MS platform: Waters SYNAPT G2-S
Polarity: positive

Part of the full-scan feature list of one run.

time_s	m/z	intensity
619	211.092	5.3e2
619	249.072	4.8e2
619	350.934	4.4e2
619	143.970	3.9e2
620	208.096	3.8e2
621	147.113	1.7e3
621	237.124	5.4e2
621	194.118	4.2e2
622	331.148	1.1e3
622	120.954	5.1e2
623	262.140	1.4e3
623	347.120	1.1e3
623	410.959	6.2e2
623	356.058	4.5e2
624	246.134	9.4e2
626	252.134	1.4e3
626	144.138	1.1e3
626	403.156	4.5e2
626	150.041	4.4e2
627	787.174	1.5e3
627	666.242	9.4e2
627	233.150	8.6e2
627	789.173	4.0e2
628	317.151	3.9e2
631	389.132	9.4e2
631	430.197	7.3e2
631	191.165	6.5e2
631	320.164	6.2e2
631	372.187	4.0e2
631	337.173	3.7e2
632	209.128	9.5e2
632	788.174	7.6e2
632	361.107	4.7e2
632	301.150	3.8e2
633	499.224	6.1e2
633	407.102	4.4e2
634	145.050	1.0e3
634	260.198	7.2e2
634	687.198	6.7e2
634	127.039	4.5e2
634	289.092	3.8e2
635	171.149	1.7e3
635	159.113	7.2e2
636	260.196	6.5e2
636	144.102	3.9e2
638	361.110	4.3e2
639	423.193	4.8e2
641	373.244	1.8e3
643	187.126	3.8e2
645	761.218	1.0e3
645	334.340	8.8e2
645	357.184	4.8e2
647	144.102	6.9e2
648	243.074	6.1e2
649	218.930	6.9e2
649	762.213	4.8e2
649	401.119	4.3e2
650	145.097	6.5e2
655	459.474	5.2e2
655	199.144	4.8e2
656	114.128	6.5e2
656	381.148	4.1e2
656	386.205	3.9e2
657	128.623	1.2e3
657	610.187	5.0e2
659	375.222	1.0e3
660	605.275	9.6e2
661	179.128	9.8e2
661	130.122	6.7e2
663	144.618	4.2e2
663	755.341	3.8e2
664	250.093	6.3e2
664	834.249	4.7e2
664	229.155	4.2e2
666	760.229	8.3e2
667	156.065	5.3e2
668	136.062	5.3e2
668	253.154	4.4e2
668	762.218	3.9e2
669	487.505	4.3e2
670	242.642	8.4e2
670	227.111	5.6e2
670	381.148	5.4e2
670	484.276	4.5e2
671	185.128	4.0e2
671	225.124	3.9e2
671	218.931	3.8e2
674	210.114	5.8e2
674	515.537	5.2e2
674	253.157	4.4e2
675	381.145	5.2e2
675	313.138	4.5e2
676	369.249	1.7e3
676	299.149	1.6e3
676	832.242	1.5e3
676	459.196	6.1e2
679	189.160	1.0e3
679	210.112	6.8e2
679	206.045	3.8e2
680	126.055	1.1e3
680	846.310	7.7e2
680	578.265	6.2e2
680	612.179	4.2e2
681	829.284	6.9e2
681	255.106	6.7e2
681	487.161	5.7e2
681	835.224	3.9e2
684	846.303	9.1e2
684	829.272	4.7e2
688	471.218	1.8e3
693	298.188	3.8e2
695	317.152	9.2e2
695	316.155	4.1e2
696	413.212	5.3e2
700	334.337	1.2e3
700	227.111	4.6e2
701	236.149	1.3e3
704	212.237	4.0e2
705	325.160	9.5e2
706	268.300	8.4e2
706	487.161	6.7e2
706	667.228	6.6e2
706	208.170	5.9e2
706	313.139	5.1e2
706	762.217	4.4e2
707	649.217	5.2e2
709	832.244	1.4e3
710	759.221	1.7e3
711	362.369	1.0e3
711	388.394	4.1e2
711	793.371	3.7e2
712	288.229	8.4e2
713	240.268	1.4e3
715	284.331	9.8e2
719	401.120	6.1e2
719	126.021	4.0e2
721	495.100	4.5e2
723	761.220	7.1e2
725	306.305	3.9e2
725	241.271	3.8e2
726	385.147	4.6e2
726	240.232	3.9e2
728	313.139	4.9e2
728	487.155	4.3e2
729	283.128	5.8e2
729	486.502	5.7e2
730	626.288	5.1e2
733	299.110	9.0e2
734	184.062	3.8e2
736	654.792	3.8e2
738	836.237	4.4e2
739	180.976	5.9e2
740	194.154	3.9e2
741	115.380	7.8e2
741	182.137	7.7e2
741	115.326	7.4e2
741	115.392	6.2e2
741	115.363	6.1e2
742	182.229	9.0e2
742	115.315	6.0e2
744	115.273	1.2e3
744	115.367	1.2e3
744	115.403	1.1e3
744	115.416	9.9e2
744	115.309	9.5e2
744	115.877	9.3e2
744	182.241	9.1e2
744	182.131	9.0e2
744	182.094	8.9e2
744	182.270	8.7e2
744	115.437	7.9e2
744	182.057	7.8e2
744	182.259	7.4e2
744	115.823	6.8e2
744	182.284	6.8e2
744	115.242	6.8e2
744	182.687	6.7e2
744	115.269	5.6e2
744	182.328	5.5e2
744	115.527	5.5e2
744	182.837	5.2e2
744	115.718	5.2e2
744	115.337	5.1e2
744	115.520	4.9e2
745	115.398	1.3e3
745	115.375	1.3e3
745	115.386	1.1e3
745	115.248	8.9e2
745	487.211	8.6e2
745	182.189	8.1e2
745	115.348	7.9e2
745	182.303	7.0e2
745	182.711	6.6e2
745	182.334	5.7e2
745	115.225	5.4e2
745	115.186	4.8e2
745	283.075	4.1e2
746	115.341	1.3e3
746	182.220	1.0e3
746	115.842	9.0e2
